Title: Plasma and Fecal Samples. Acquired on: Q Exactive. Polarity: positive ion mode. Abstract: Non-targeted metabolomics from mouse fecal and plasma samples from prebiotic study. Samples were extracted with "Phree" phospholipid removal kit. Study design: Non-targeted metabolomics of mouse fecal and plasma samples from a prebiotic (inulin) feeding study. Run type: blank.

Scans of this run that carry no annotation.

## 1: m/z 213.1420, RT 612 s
m/z  height
88.0762  1
113.0170  1
129.0481  16
131.0273  5
145.0429  27
147.0223  2
179.1001  6
195.1313  17
197.1104  8
213.1419  100

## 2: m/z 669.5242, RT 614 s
m/z  height
197.0119  3
213.0061  4
214.9857  8
229.0017  15
247.0125  3
329.1189  3
339.2285  69
399.1938  4
415.2273  4
507.4165  77
567.3796  6
583.4133  7
601.4855  3
637.4593  3
651.5132  9
653.4907  8
669.5237  100

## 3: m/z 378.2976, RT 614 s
m/z  height
184.8887  8
332.2924  97
337.1231  8
378.2966  100

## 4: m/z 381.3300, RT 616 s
m/z  height
113.0170  1
129.0481  11
131.0273  2
145.0429  15
147.0220  1
347.2877  2
363.3193  7
365.2983  4
381.3297  100

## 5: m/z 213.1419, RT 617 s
m/z  height
88.0762  1
113.0168  1
129.0481  17
131.0273  4
145.0429  28
147.0222  2
179.1000  6
195.1314  17
197.1106  9
213.1419  100

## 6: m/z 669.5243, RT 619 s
m/z  height
213.0060  4
214.9859  7
229.0015  15
247.0119  4
329.1169  4
339.2284  74
399.1966  3
415.2246  4
507.4164  78
567.3826  5
583.4143  6
601.4871  2
637.4629  3
651.5128  8
653.4901  7
669.5238  100

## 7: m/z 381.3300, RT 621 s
m/z  height
95.0164  1
113.0169  1
129.0481  13
131.0273  2
145.0429  15
147.0221  1
184.8888  1
345.2733  1
347.2876  2
363.3189  7
365.2982  3
381.3297  100

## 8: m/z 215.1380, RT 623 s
m/z  height
115.0127  1
133.0229  6
147.0385  27
149.0178  2
192.0189  2
199.1061  11
215.1378  100

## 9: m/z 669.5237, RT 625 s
m/z  height
213.0064  4
214.9860  7
229.0015  17
247.0130  3
329.1172  3
339.2285  72
399.1927  3
415.2276  5
507.4164  74
567.3818  5
583.4125  5
601.4890  3
651.5142  7
653.4907  7
669.5237  100

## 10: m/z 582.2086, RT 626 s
m/z  height
91.9182  21
184.8899  43
204.2072  22
223.0645  41
240.0856  22
283.2622  100
301.9923  24
331.1257  28
345.8538  24
355.0709  81
371.0977  30

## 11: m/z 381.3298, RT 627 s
m/z  height
95.0164  1
113.0169  1
129.0481  11
131.0277  2
145.0428  14
147.0221  1
184.8888  1
347.2869  2
363.3190  6
365.2980  3
381.3297  100

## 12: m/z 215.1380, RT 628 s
m/z  height
115.0124  1
133.0230  7
147.0385  27
149.0178  2
192.0192  6
199.1063  12
215.1378  100

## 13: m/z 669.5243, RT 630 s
m/z  height
213.0067  4
214.9862  7
229.0016  14
232.9964  3
247.0127  4
329.1170  2
339.2285  70
399.1966  2
415.2255  4
507.4165  76
567.3813  4
583.4153  6
601.4892  3
651.5143  7
653.4916  7
669.5239  100

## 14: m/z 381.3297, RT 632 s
m/z  height
77.0061  1
89.0602  1
113.0171  1
129.0481  12
131.0271  2
145.0429  15
147.0221  1
184.8884  2
244.8449  1
340.3578  1
345.2724  1
347.2878  2
363.3193  7
365.2981  4
381.3298  100

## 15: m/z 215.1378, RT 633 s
m/z  height
115.0126  1
133.0230  6
147.0386  27
149.0180  2
174.0901  1
192.0193  13
199.1063  12
215.1378  100

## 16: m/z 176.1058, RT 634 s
m/z  height
82.0532  9
93.0453  4
94.0531  13
95.0609  4
108.0687  4
134.0714  46
135.0033  3
135.0792  100
136.0744  3
153.0898  4
176.1058  47

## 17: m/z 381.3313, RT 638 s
m/z  height
77.9389  1
89.0601  1
129.0480  11
131.0275  2
134.9715  1
145.0430  15
147.0226  1
162.1387  1
166.0403  1
167.8469  1
178.9948  1
184.8899  1
231.1953  1
309.9112  1
340.3551  1
347.2888  3
363.3195  7
365.2987  4
381.3299  100

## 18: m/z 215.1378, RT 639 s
m/z  height
115.0127  1
122.9609  1
133.0230  7
133.0637  1
147.0386  26
149.0181  2
149.9977  1
173.0822  3
174.0771  2
174.0898  9
188.1057  1
192.0192  34
199.1063  12
215.1378  100

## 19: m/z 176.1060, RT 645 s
m/z  height
82.0531  8
93.0452  4
94.0530  14
95.0608  4
108.0685  5
134.0714  45
135.0791  100
153.0896  4
176.1057  43

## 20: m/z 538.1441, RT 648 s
m/z  height
91.0579  4
149.0454  4
167.0557  8
223.0638  66
225.0430  45
227.0226  7
281.0500  11
283.0299  4
297.0848  6
299.0619  100
344.9767  4
415.0359  4
418.9920  6
503.1041  4

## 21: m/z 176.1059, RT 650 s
m/z  height
82.0531  8
93.0452  4
94.0530  12
95.0608  4
108.0686  4
134.0714  42
135.0791  100
153.0897  4
176.1057  46

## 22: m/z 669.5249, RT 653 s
m/z  height
81.0704  11
91.0583  4
95.0863  7
109.1021  4
123.1176  3
135.1177  3
173.0110  8
214.9874  5
229.0018  14
279.2325  4
329.1172  4
337.2754  9
339.2284  61
399.1958  6
415.2284  4
507.4166  77
583.4181  7
616.5023  14
633.5092  5
651.5170  6
653.4942  5
669.5256  100

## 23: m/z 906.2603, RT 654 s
m/z  height
91.0579  69
114.0735  8
149.0451  29
167.0556  49
221.0839  23
225.0430  46
227.0224  10
239.0947  67
281.0515  12
285.0093  43
295.1046  9
299.0620  86
341.0180  7
342.9960  6
344.9773  9
355.0707  78
358.9870  6
359.0287  100
373.0794  10
415.0349  7
418.9961  13
429.0893  63

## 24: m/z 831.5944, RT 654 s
m/z  height
83.0863  6
229.0023  6
305.8732  4
321.2400  8
533.3453  14
657.5078  12
831.5957  100

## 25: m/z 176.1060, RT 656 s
m/z  height
82.0531  7
93.0452  4
94.0530  13
95.0608  4
108.0686  4
134.0714  43
135.0791  100
153.0896  4
176.1057  44

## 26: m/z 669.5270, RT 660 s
m/z  height
95.0859  3
173.0108  5
197.0122  3
213.0070  4
214.9860  7
227.1288  3
229.0017  17
232.9974  5
247.0124  3
337.2745  4
339.2283  75
388.1830  2
399.1943  3
415.2254  5
507.4172  82
567.3818  6
583.4141  7
637.4594  6
651.5170  8
653.4876  7
669.5289  100

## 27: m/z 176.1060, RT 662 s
m/z  height
82.0532  7
93.0452  4
94.0530  12
95.0609  3
108.0686  4
134.0714  42
135.0792  100
153.0897  4
176.1057  45

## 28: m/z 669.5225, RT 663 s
m/z  height
157.0157  2
173.0112  3
213.0078  5
214.9862  7
229.0018  14
232.9970  3
247.0128  5
329.1173  3
339.2284  74
399.1965  3
415.2254  5
507.4164  79
567.3849  6
583.4140  8
651.5142  7
653.4917  7
669.5252  100

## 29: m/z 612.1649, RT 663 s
m/z  height
91.0582  8
223.0641  27
225.0431  28
268.9786  3
281.0506  11
283.0311  6
283.2636  5
284.2659  5
285.0095  16
297.0818  10
299.0619  100
355.0699  46
371.1011  4
373.0815  5

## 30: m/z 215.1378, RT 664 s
m/z  height
115.0125  1
122.9617  1
133.0230  6
133.0636  2
147.0386  27
149.0179  2
149.9977  2
173.0822  2
174.0773  2
174.0902  7
192.0191  42
199.1063  12
215.1377  100

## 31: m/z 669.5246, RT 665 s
m/z  height
173.0111  3
213.0061  4
214.9856  8
229.0019  16
247.0137  3
329.1180  3
339.2286  69
399.1981  3
415.2278  4
507.4165  83
567.3795  4
583.4137  5
601.4892  3
637.4624  3
651.5186  9
653.4927  7
669.5250  100

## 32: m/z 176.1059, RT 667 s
m/z  height
82.0531  6
93.0452  4
94.0530  13
95.0609  4
108.0686  4
134.0714  43
135.0791  100
153.0897  4
176.1057  45

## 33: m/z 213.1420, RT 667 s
m/z  height
88.0762  1
113.0169  2
122.9618  1
127.9534  2
129.0481  17
131.0273  5
145.0429  29
147.0221  2
148.9272  1
171.9434  1
171.9929  1
179.1000  6
190.0036  12
195.1314  18
197.1106  9
213.1419  100

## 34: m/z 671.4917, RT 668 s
m/z  height
95.0861  1
213.0067  2
229.0018  2
230.0016  2
230.9987  3
277.2134  2
321.2414  7
339.2279  13
340.2293  8
341.2283  12
377.2662  5
394.8729  2
400.1960  1
417.2226  4
473.5222  1
507.4152  11
508.4176  8
509.4183  21
585.4140  6
653.5178  3
655.4859  7
671.4964  100

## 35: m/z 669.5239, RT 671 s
m/z  height
213.0072  5
214.9860  7
229.0018  15
247.0128  3
329.1186  3
339.2285  69
399.1943  3
415.2266  4
507.4167  82
567.3845  5
583.4177  6
637.4625  2
651.5139  8
653.4929  6
669.5246  100

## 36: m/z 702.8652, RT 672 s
m/z  height
90.9773  40
158.9643  57
226.9517  100
294.9386  7
362.9270  17
430.9136  5

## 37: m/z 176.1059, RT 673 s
m/z  height
82.0532  6
93.0453  4
94.0531  15
95.0608  4
108.0686  5
134.0714  46
135.0792  100
153.0897  4
176.1058  40

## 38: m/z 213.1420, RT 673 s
m/z  height
113.0170  2
122.9617  1
127.9533  2
129.0481  18
131.0273  5
145.0429  28
147.0222  2
148.9270  2
171.9431  1
171.9931  1
179.1000  7
190.0036  12
195.1313  18
197.1106  8
213.1419  100

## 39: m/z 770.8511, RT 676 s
m/z  height
90.9772  38
158.9642  47
226.9516  100
294.9391  5
362.9271  21
430.9128  11

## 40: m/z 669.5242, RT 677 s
m/z  height
213.0066  6
214.9860  7
229.0016  18
247.0123  4
329.1167  3
339.2284  79
399.1962  4
415.2268  4
507.4165  85
567.3849  5
583.4127  6
601.4851  4
651.5136  9
653.4933  8
669.5240  100

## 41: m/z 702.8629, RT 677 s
m/z  height
90.9772  38
158.9642  52
226.9516  100
294.9387  6
362.9266  20
430.9137  5

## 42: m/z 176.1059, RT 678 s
m/z  height
82.0532  6
93.0452  4
94.0530  13
95.0609  3
108.0686  4
134.0714  44
135.0792  100
153.0897  4
176.1057  43

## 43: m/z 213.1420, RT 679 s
m/z  height
88.0763  1
113.0169  1
122.9617  1
127.9534  2
129.0481  17
131.0273  5
145.0429  28
147.0222  2
148.9271  2
148.9771  1
171.9431  2
171.9926  1
179.1000  6
190.0036  13
195.1313  19
197.1105  9
213.1419  100

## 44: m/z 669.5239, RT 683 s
m/z  height
213.0072  4
214.9858  6
229.0014  14
232.9961  3
247.0126  4
329.1177  2
339.2285  75
399.1939  4
415.2271  4
507.4167  77
567.3837  5
583.4144  6
601.4890  3
651.5120  7
653.4913  7
669.5242  100

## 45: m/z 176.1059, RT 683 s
m/z  height
82.0532  6
93.0452  4
94.0530  15
95.0609  4
108.0686  5
134.0714  45
135.0792  100
153.0897  4
176.1057  41

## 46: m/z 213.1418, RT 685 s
m/z  height
113.0169  2
122.9617  1
127.9536  3
129.0481  17
131.0273  5
145.0429  29
145.9775  1
147.0221  2
147.9819  1
148.9269  2
148.9771  2
171.9431  2
171.9924  1
179.1001  6
190.0036  19
195.1314  18
197.1106  9
213.1419  100

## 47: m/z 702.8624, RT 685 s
m/z  height
90.9772  39
158.9642  52
226.9516  100
294.9390  6
362.9264  18
430.9124  4

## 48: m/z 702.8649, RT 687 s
m/z  height
90.9772  38
158.9642  49
226.9516  100
294.9384  5
362.9261  17
430.9128  5

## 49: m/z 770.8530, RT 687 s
m/z  height
90.9772  30
158.9642  47
226.9516  100
294.9394  6
362.9263  22
430.9134  10

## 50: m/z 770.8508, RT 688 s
m/z  height
90.9772  38
158.9642  50
226.9516  100
294.9375  5
362.9265  23
430.9143  10

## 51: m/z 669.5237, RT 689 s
m/z  height
197.0117  3
213.0068  4
214.9861  8
229.0015  16
247.0121  4
329.1173  3
339.2284  69
399.1948  4
415.2274  4
507.4166  83
567.3819  5
583.4150  6
601.4891  3
651.5120  7
653.4921  7
669.5239  100

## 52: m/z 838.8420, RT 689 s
m/z  height
90.9772  29
158.9642  46
226.9515  100
294.9388  7
362.9263  24
430.9145  18

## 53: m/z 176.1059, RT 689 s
m/z  height
82.0531  6
93.0452  3
94.0530  13
95.0608  3
108.0686  4
134.0714  44
135.0791  100
153.0896  4
176.1057  42

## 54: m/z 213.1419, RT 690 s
m/z  height
88.0763  1
113.0170  1
122.9619  2
127.9534  3
129.0481  17
131.0274  5
145.0429  28
147.0220  2
147.9821  1
148.9271  2
148.9772  2
171.9431  2
171.9930  1
179.1000  6
190.0037  21
195.1314  19
197.1106  9
213.1419  100

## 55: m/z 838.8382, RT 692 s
m/z  height
90.9772  29
158.9641  45
226.9516  100
294.9390  8
362.9268  27
430.9137  20

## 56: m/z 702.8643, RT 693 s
m/z  height
90.9772  40
158.9642  52
226.9516  100
294.9388  7
362.9264  19
430.9143  5

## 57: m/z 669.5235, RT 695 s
m/z  height
197.0116  3
213.0066  5
214.9858  7
229.0016  17
232.9960  3
247.0128  3
329.1153  3
339.2284  75
399.1945  4
415.2262  4
507.4163  84
567.3826  4
583.4135  6
651.5117  8
653.4915  8
669.5237  100

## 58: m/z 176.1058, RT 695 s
m/z  height
82.0531  6
93.0452  4
94.0530  13
95.0608  3
108.0686  4
134.0714  43
135.0791  100
153.0896  4
176.1057  43

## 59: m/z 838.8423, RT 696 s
m/z  height
90.9772  25
158.9642  43
226.9516  100
294.9390  5
362.9263  24
430.9144  18

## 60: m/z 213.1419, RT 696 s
m/z  height
88.0763  1
95.0164  1
113.0168  1
121.9664  1
122.9616  2
127.9535  3
129.0481  18
131.0273  5
145.0429  27
145.9778  1
147.0222  2
147.9823  1
148.9273  2
148.9771  1
162.9931  1
171.9432  2
171.9928  2
179.1001  6
190.0037  21
195.1314  18
197.1106  8
213.1419  100

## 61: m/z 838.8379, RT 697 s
m/z  height
90.9772  26
158.9642  45
226.9516  100
294.9390  5
362.9260  22
430.9138  16

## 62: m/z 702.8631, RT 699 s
m/z  height
90.9772  42
158.9642  54
226.9516  100
294.9385  6
362.9265  16
430.9130  5

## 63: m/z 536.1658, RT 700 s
m/z  height
91.0579  9
149.0450  14
167.0555  26
223.0638  4
225.0429  5
239.0950  8
281.0508  11
283.0305  6
299.0618  100
344.9764  15
359.0285  9
415.0368  12
503.1077  4
